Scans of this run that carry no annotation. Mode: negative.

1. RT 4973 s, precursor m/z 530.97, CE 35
169.05 434
219.09 233
243.42 205
269.27 229
280.94 999
297.05 160
301.23 258
330.40 441
331.10 607
381.34 315
402.63 215
408.08 261
425.77 146
434.25 230
436.60 151
439.09 145
457.47 185
458.36 155
462.24 140
465.13 360
471.41 150
485.02 569
487.22 470
494.43 492
495.60 324
512.15 239
513.24 482
530.74 216

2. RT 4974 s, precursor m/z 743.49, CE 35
255.25 64
256.22 23
277.17 34
278.36 47
279.29 28
280.38 24
392.05 40
413.34 32
415.44 35
484.47 30
485.29 23
507.29 190
508.27 340
509.38 216
681.08 999
685.57 22
698.54 32
699.35 38
725.18 50
727.43 28

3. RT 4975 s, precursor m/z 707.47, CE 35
277.33 600
279.20 999
427.44 20
445.23 130
447.33 38
454.20 47
455.15 23
466.74 22
513.20 31
550.79 21
627.42 26
647.46 40
661.16 85
661.82 20
663.03 38
673.38 26
683.89 33
685.29 29
688.04 26
689.39 75

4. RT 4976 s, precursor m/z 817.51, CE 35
383.46 56
537.27 999
538.30 83
539.43 51
561.47 372
562.39 45
653.33 24
767.14 30
771.22 61
773.58 39
779.59 21
781.32 29
802.22 25
807.19 20

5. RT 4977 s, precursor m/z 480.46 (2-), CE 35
169.01 121
219.06 562
230.96 213
245.16 176
253.37 191
281.01 678
293.45 116
331.03 999
353.30 135
363.49 227
377.20 117
397.18 112
407.32 163
409.25 138
410.38 238
413.34 273
419.53 363
420.93 195
426.06 163
434.61 517
436.32 144
437.49 270
439.81 110
441.21 172
443.82 96
449.24 215
462.33 786
463.25 916

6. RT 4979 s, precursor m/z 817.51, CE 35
537.41 999
538.20 135
560.78 55
561.38 365
562.33 92
571.36 35
642.25 23
653.27 21
699.37 37
701.55 26
749.27 22
770.76 39
796.99 31
803.04 26

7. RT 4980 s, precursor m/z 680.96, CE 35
231.29 327
255.52 249
281.14 644
381.13 536
382.96 218
421.56 447
447.92 284
474.49 321
481.13 458
510.81 489
537.37 218
554.43 259
587.20 398
590.52 635
593.48 328
595.62 368
601.72 328
612.15 605
613.39 905
627.13 447
634.59 398
635.32 737
653.21 527
660.19 340
662.56 999
665.31 211
672.20 586
674.58 338

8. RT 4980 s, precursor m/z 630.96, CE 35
269.02 83
281.12 423
313.31 172
319.16 89
330.98 788
331.84 130
340.20 131
342.99 85
392.92 152
430.75 374
438.73 99
458.52 141
461.35 146
485.42 542
519.12 219
530.38 282
539.37 104
555.53 89
570.33 120
571.24 214
572.57 209
584.32 918
584.93 236
586.83 876
594.69 568
603.44 99
612.36 999
613.24 262

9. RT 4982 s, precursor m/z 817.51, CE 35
537.32 999
538.47 56
561.40 567
562.62 31
567.00 36
579.38 51
673.24 22
694.00 26
713.10 26
726.99 44
757.54 27
771.57 32
795.16 55
798.02 23
799.09 82
800.25 51
803.28 26
807.60 56

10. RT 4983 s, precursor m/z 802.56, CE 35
279.28 34
337.40 22
408.07 35
455.49 25
472.12 66
572.95 26
624.80 35
631.25 35
727.86 52
738.96 21
741.89 121
742.50 999
744.02 32
748.70 38
756.12 83
756.76 90
758.60 24
766.63 56
782.05 44
784.37 20
795.06 25

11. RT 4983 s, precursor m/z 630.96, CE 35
280.85 323
327.32 101
331.08 315
339.14 151
343.71 128
345.80 102
367.49 91
381.13 147
421.34 102
431.25 229
456.32 125
479.70 135
481.10 259
485.38 507
486.29 98
516.79 103
541.39 292
542.22 179
543.16 164
543.77 96
562.72 326
584.42 88
585.63 630
586.34 170
587.14 999
595.37 112
612.47 222
613.47 119

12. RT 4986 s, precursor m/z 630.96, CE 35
280.77 203
301.10 124
310.28 125
319.14 182
329.36 115
331.15 443
368.94 262
381.05 315
394.19 107
427.38 128
442.09 120
459.54 168
485.43 406
487.58 169
512.26 133
543.17 235
567.58 324
568.82 209
584.53 999
585.64 192
587.20 366
594.37 213
595.29 190
600.69 326
611.43 121
612.99 702
613.84 323
623.83 138

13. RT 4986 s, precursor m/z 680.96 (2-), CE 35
251.26 208
275.16 260
279.26 126
281.25 473
281.91 118
312.91 100
331.16 136
385.55 171
389.45 122
399.56 95
419.07 104
431.15 197
445.37 149
474.64 183
480.92 512
502.88 176
561.09 108
580.56 96
600.36 148
606.86 199
617.21 158
619.25 180
620.33 288
636.57 338
645.36 303
661.06 581
662.29 999
663.56 441

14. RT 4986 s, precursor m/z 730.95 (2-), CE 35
255.27 307
275.39 278
281.21 251
293.31 659
307.32 158
325.29 999
331.32 133
381.34 324
385.13 163
395.46 168
425.50 154
431.16 163
474.12 207
479.61 179
494.40 215
530.92 270
540.33 196
617.30 293
646.22 281
646.95 168
663.10 172
668.41 135
684.24 510
694.52 243
710.36 215
711.22 212
712.22 358
715.31 397

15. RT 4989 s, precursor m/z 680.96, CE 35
269.03 236
270.43 204
275.28 224
279.43 314
280.75 571
303.50 174
314.74 288
367.07 172
381.10 610
395.32 272
418.15 218
431.15 395
480.96 193
546.53 237
582.22 350
600.95 208
611.83 250
618.85 323
620.65 228
633.03 244
635.24 193
636.39 322
639.60 237
641.01 307
646.48 253
653.55 157
660.95 799
662.95 999

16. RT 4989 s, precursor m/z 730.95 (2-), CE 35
255.10 574
275.38 241
281.05 306
293.32 542
325.12 999
381.14 237
422.82 210
426.19 170
475.39 222
523.86 257
531.05 302
544.92 165
570.92 146
581.22 142
585.52 314
647.03 147
648.73 159
656.84 249
666.45 348
674.25 471
684.15 451
686.53 246
691.17 493
697.79 169
710.35 183
712.31 400
721.75 483
724.10 206

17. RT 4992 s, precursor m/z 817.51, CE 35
267.04 26
340.30 37
426.67 51
470.49 33
504.49 61
537.32 999
538.24 761
539.34 331
548.24 60
561.49 473
562.36 700
563.34 253
575.01 31
580.19 206
591.11 31
622.13 31
630.34 24
674.88 127
714.04 155
734.51 29
749.26 29
750.18 91
772.32 600
779.15 73
797.87 33
798.81 94
800.13 165
813.99 112

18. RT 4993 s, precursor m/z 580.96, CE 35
219.07 204
222.12 177
222.73 348
269.45 409
280.97 533
282.23 244
331.06 903
381.20 595
407.44 204
430.89 289
450.95 237
475.47 183
482.72 397
493.76 440
502.64 183
513.63 244
519.57 200
529.55 169
534.37 258
535.03 183
537.67 518
543.78 258
545.11 203
553.79 183
562.57 999
563.54 366
571.34 204
580.65 365

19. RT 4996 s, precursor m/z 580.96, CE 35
169.07 384
214.10 122
219.18 220
281.18 999
331.29 370
380.96 418
411.54 152
430.98 143
431.83 158
439.98 148
460.91 422
480.13 148
484.41 386
503.41 131
507.26 163
509.76 305
512.75 716
515.43 131
521.63 185
534.02 260
535.18 369
536.46 214
537.16 443
543.32 372
543.99 134
545.35 505
562.66 808
563.54 814

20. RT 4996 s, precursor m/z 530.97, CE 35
268.98 284
276.19 169
281.09 999
282.41 196
331.11 524
353.30 119
371.47 174
389.04 149
415.23 203
435.36 366
438.41 141
440.66 131
467.20 139
470.44 157
471.41 185
472.82 153
479.31 187
484.19 135
485.17 486
486.02 197
487.29 118
490.56 134
493.39 327
494.35 309
495.18 115
511.00 294
512.34 677
513.36 429

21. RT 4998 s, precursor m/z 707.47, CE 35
277.28 756
279.19 999
427.44 41
445.23 138
447.21 82
639.16 31
647.13 51
649.35 30
661.38 37
663.20 22
675.40 24
687.12 22
689.34 35

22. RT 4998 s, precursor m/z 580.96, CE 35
269.28 133
281.20 513
319.10 357
331.08 408
332.83 121
343.44 132
353.33 196
381.26 209
382.36 114
465.64 206
477.50 208
481.12 113
493.35 406
495.13 137
497.09 172
505.72 114
513.43 158
516.47 109
517.57 110
521.60 100
534.28 454
535.33 155
536.35 191
537.44 535
545.05 96
562.69 212
563.44 999
565.30 182

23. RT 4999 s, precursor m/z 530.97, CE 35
269.05 999
280.96 981
299.46 335
301.13 364
315.43 217
327.13 179
331.16 518
343.25 187
381.25 374
414.49 248
433.12 224
434.08 417
435.27 186
440.71 179
443.47 186
450.23 179
463.22 187
467.89 306
469.30 201
470.76 638
479.32 180
487.10 734
494.63 816
495.47 355
500.35 189
512.41 624
513.47 760
521.26 152

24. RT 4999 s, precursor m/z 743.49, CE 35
255.33 52
280.29 52
467.44 23
507.53 141
508.34 239
509.34 145
647.35 20
681.05 999
699.00 26
725.13 37
726.18 27

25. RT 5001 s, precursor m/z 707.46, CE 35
261.67 22
277.24 482
279.36 999
445.02 52
445.64 78
447.26 88
545.64 37
609.23 36
645.85 45
661.16 31
663.45 38
689.39 29

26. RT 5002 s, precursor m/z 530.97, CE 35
159.06 119
218.89 188
269.15 254
280.86 965
297.29 188
318.86 135
331.12 331
345.05 129
360.05 200
363.08 146
380.97 307
399.17 151
417.30 154
426.21 130
434.32 558
456.30 154
457.14 193
463.35 382
484.01 262
486.12 224
487.44 524
494.36 543
495.38 177
496.29 140
512.42 908
513.14 999
516.48 126
530.76 142

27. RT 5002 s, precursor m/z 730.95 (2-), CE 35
255.17 169
281.10 234
293.25 614
325.27 999
357.03 128
399.33 114
466.50 107
482.35 90
494.24 111
497.51 163
498.33 88
555.47 101
623.17 162
633.18 95
641.16 139
661.76 368
667.53 150
669.18 167
669.80 143
671.33 121
672.60 114
684.32 331
685.11 108
694.46 169
700.59 114
703.01 137
712.65 211
713.29 94

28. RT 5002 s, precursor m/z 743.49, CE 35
254.99 24
277.33 62
278.37 48
279.35 40
280.15 37
368.02 22
413.31 23
414.31 37
415.26 34
507.43 190
508.51 376
509.39 129
574.98 34
661.11 21
681.04 999
699.25 30
701.63 24
727.51 31

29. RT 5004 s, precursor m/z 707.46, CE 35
277.16 495
279.20 999
283.33 20
445.30 149
447.25 54
480.54 36
603.15 25
660.99 27
667.99 39
671.43 50
687.12 54
689.48 85

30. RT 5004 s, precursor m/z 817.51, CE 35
255.27 24
537.33 999
538.42 218
553.01 21
555.39 20
561.25 429
562.42 56
579.14 40
686.53 22
732.94 26
752.20 27
773.03 27
796.97 31
799.27 51

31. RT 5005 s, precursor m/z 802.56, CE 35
435.21 27
472.13 93
613.42 21
742.55 999
756.42 299
774.35 89
783.06 23
784.86 21

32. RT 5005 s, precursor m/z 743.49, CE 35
256.32 49
277.16 35
279.46 45
413.16 22
414.13 26
485.55 25
488.71 25
507.23 85
508.30 286
509.35 258
680.94 999
699.10 42
701.09 24
724.95 46
727.02 55

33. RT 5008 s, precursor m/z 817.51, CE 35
393.02 21
537.31 999
538.53 72
555.55 61
561.25 344
562.17 32
583.61 24
602.13 21
649.07 28
771.12 73
773.09 32
781.99 31
798.88 63
799.72 35

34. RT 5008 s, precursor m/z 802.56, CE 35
458.19 36
493.80 33
596.38 33
601.33 21
655.14 26
718.12 33
742.43 999
744.61 23
756.46 157
757.73 37
759.21 23
761.92 35
766.36 21
782.90 41
783.83 24
785.16 21

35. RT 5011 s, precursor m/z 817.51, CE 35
255.38 34
490.04 25
493.33 23
537.29 999
538.41 165
541.26 42
561.33 648
562.43 49
579.45 23
610.62 23
645.22 22
698.29 25
715.59 24
732.48 42
736.82 29
755.20 35
758.23 33
770.71 38
771.42 96
773.05 31
773.92 23
779.50 23
796.90 33
798.78 20
799.74 47

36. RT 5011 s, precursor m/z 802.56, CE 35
425.92 24
478.99 23
486.21 21
631.99 38
730.45 41
731.33 27
742.42 999
756.02 54
756.81 51
764.55 29
781.90 31
784.83 30
789.89 24

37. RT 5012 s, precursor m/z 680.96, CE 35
219.08 180
255.56 327
271.29 239
279.31 999
281.10 437
330.96 486
351.10 420
369.29 198
380.96 219
431.11 231
447.40 554
480.83 317
518.48 195
544.43 562
591.30 316
595.25 189
602.99 169
618.50 195
619.46 453
625.48 458
634.38 326
635.25 531
636.62 337
637.41 253
644.21 386
660.94 376
662.58 832
663.43 575

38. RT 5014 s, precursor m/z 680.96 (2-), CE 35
218.93 167
227.13 122
268.99 480
275.31 289
281.07 216
297.25 111
331.08 221
334.54 115
381.25 138
400.39 204
419.26 111
431.30 226
435.46 144
447.99 222
459.23 193
531.25 188
579.38 155
592.03 237
601.48 215
603.15 380
606.25 106
613.25 999
618.16 111
620.61 236
644.37 200
653.24 193
661.33 161
662.59 342

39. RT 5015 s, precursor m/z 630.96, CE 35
207.32 126
218.84 247
281.05 382
319.21 166
369.99 172
381.09 506
386.18 273
431.05 466
434.66 233
461.28 455
472.14 148
481.05 222
485.16 183
514.66 214
526.22 116
539.20 183
541.42 496
557.07 239
569.34 123
584.43 321
585.26 659
587.26 568
592.40 421
602.07 144
605.48 160
610.98 206
612.33 999
614.18 138

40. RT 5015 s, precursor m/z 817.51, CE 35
242.15 40
279.04 33
442.26 90
466.07 47
480.15 120
537.29 999
538.36 833
539.65 48
544.75 44
561.55 261
562.45 266
563.61 73
637.80 63
646.47 67
651.98 51
678.09 88
731.11 40
732.61 84
739.68 46
744.21 177
752.93 40
772.32 514
782.36 54
788.76 104
797.92 87
799.05 41
800.07 271
800.81 62

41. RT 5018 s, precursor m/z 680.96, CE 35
233.43 178
249.31 483
253.38 165
255.17 207
280.38 214
281.06 999
319.16 340
331.19 662
339.67 159
350.13 214
415.86 189
418.87 271
423.63 247
444.15 209
481.23 613
491.54 230
530.67 271
596.43 418
611.33 162
613.00 194
618.25 581
637.01 205
637.89 378
645.31 290
659.20 524
662.38 254
663.42 470
667.02 280

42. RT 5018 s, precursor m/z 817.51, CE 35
279.42 56
321.45 52
323.24 57
368.22 37
431.22 148
486.16 49
488.30 176
493.38 80
537.28 784
538.42 999
539.62 119
561.53 465
562.43 530
563.42 205
579.57 37
585.80 62
704.91 63
724.30 86
730.46 37
756.63 127
772.43 591
779.64 50
782.02 105
798.07 70
798.89 73
799.87 153
800.73 82
801.56 70

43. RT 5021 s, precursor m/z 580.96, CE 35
256.20 180
268.96 179
281.02 279
282.25 194
318.99 245
331.06 283
354.04 135
362.97 116
381.11 806
393.28 206
431.25 233
449.26 177
452.63 200
482.46 121
494.12 155
511.83 167
515.02 220
521.65 135
533.84 203
535.47 340
544.10 168
545.37 268
551.16 128
562.09 999
563.04 920
563.77 739
565.41 236
581.31 141

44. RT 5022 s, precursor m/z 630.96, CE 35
268.81 235
281.05 324
313.25 156
331.17 656
381.11 682
431.18 895
434.47 176
485.41 363
494.85 176
539.36 225
556.66 171
557.64 217
563.21 262
570.55 338
573.65 188
577.42 337
584.10 374
585.20 999
586.69 465
591.52 169
594.93 330
599.72 244
601.22 220
602.02 217
610.50 290
611.27 273
612.69 641
613.45 383

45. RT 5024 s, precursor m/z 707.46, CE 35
277.31 584
278.53 312
279.36 999
280.24 376
427.12 22
429.31 35
435.49 28
445.25 132
447.38 29
472.56 33
487.59 22
492.39 84
507.89 28
569.96 44
640.40 67
646.32 27
650.78 24
661.86 85
662.72 23
663.88 21
667.53 33
670.50 68
677.16 38
687.93 21
688.84 34
690.14 142
699.90 38

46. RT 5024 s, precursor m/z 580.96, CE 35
269.08 178
280.97 999
310.72 150
318.82 162
331.06 423
337.56 187
340.67 178
381.05 801
430.99 303
490.86 434
505.29 225
508.00 245
513.11 280
517.33 378
517.95 176
519.38 182
520.20 165
522.17 155
534.20 190
536.55 624
537.34 334
538.15 285
544.59 406
547.39 170
561.24 264
562.15 819
562.90 404
563.62 666

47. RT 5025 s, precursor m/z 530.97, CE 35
169.19 265
218.94 201
227.22 141
275.80 187
280.96 999
282.04 248
297.74 150
330.97 643
346.33 162
401.42 269
434.15 324
435.28 388
439.48 233
459.16 143
462.88 222
470.18 282
471.36 368
479.26 245
484.51 459
486.21 420
491.24 214
492.19 164
494.04 743
495.13 356
511.08 314
512.61 848
513.49 626
524.92 263

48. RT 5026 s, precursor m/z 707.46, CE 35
243.16 22
255.28 31
277.26 579
279.30 999
315.72 20
429.44 23
444.71 43
445.39 76
447.27 85
497.51 42
501.97 21
643.62 39
653.40 50
660.11 26
660.95 21
663.25 35
671.26 51
686.94 56
689.15 22
689.96 28
707.13 42

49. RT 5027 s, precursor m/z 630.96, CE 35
269.02 244
281.11 605
309.27 432
319.10 369
330.96 337
351.26 462
369.24 724
380.98 515
384.49 230
389.26 215
473.58 334
498.18 242
499.24 332
516.35 318
529.35 402
563.23 725
567.50 249
569.21 999
571.17 443
584.36 320
590.13 278
598.56 232
602.38 410
611.02 771
612.56 234
613.25 446
623.29 306
630.74 487

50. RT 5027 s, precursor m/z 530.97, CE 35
213.24 123
269.09 174
271.09 253
273.27 173
280.49 150
281.13 999
308.97 149
331.13 724
380.98 276
385.16 121
387.40 153
425.09 147
426.40 271
428.37 155
434.25 219
467.58 138
471.27 410
483.01 160
486.23 149
487.04 185
488.19 144
494.21 201
511.18 125
512.19 402
513.16 668
514.30 146
515.54 494
521.55 199

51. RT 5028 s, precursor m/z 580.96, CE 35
169.05 109
231.13 115
280.98 406
309.12 167
318.91 198
323.38 115
331.14 487
353.49 176
381.02 999
436.19 133
471.14 216
487.28 97
501.37 98
505.40 154
509.13 111
512.15 159
513.41 98
517.05 136
519.46 144
520.58 123
521.59 138
534.34 126
536.33 155
537.34 373
544.85 195
549.19 196
562.77 496
563.49 221

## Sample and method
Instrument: LTQ-FT (Thermo Fisher Scientific)
Run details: blank or medium control
Project: LC-MS analysis of parsley
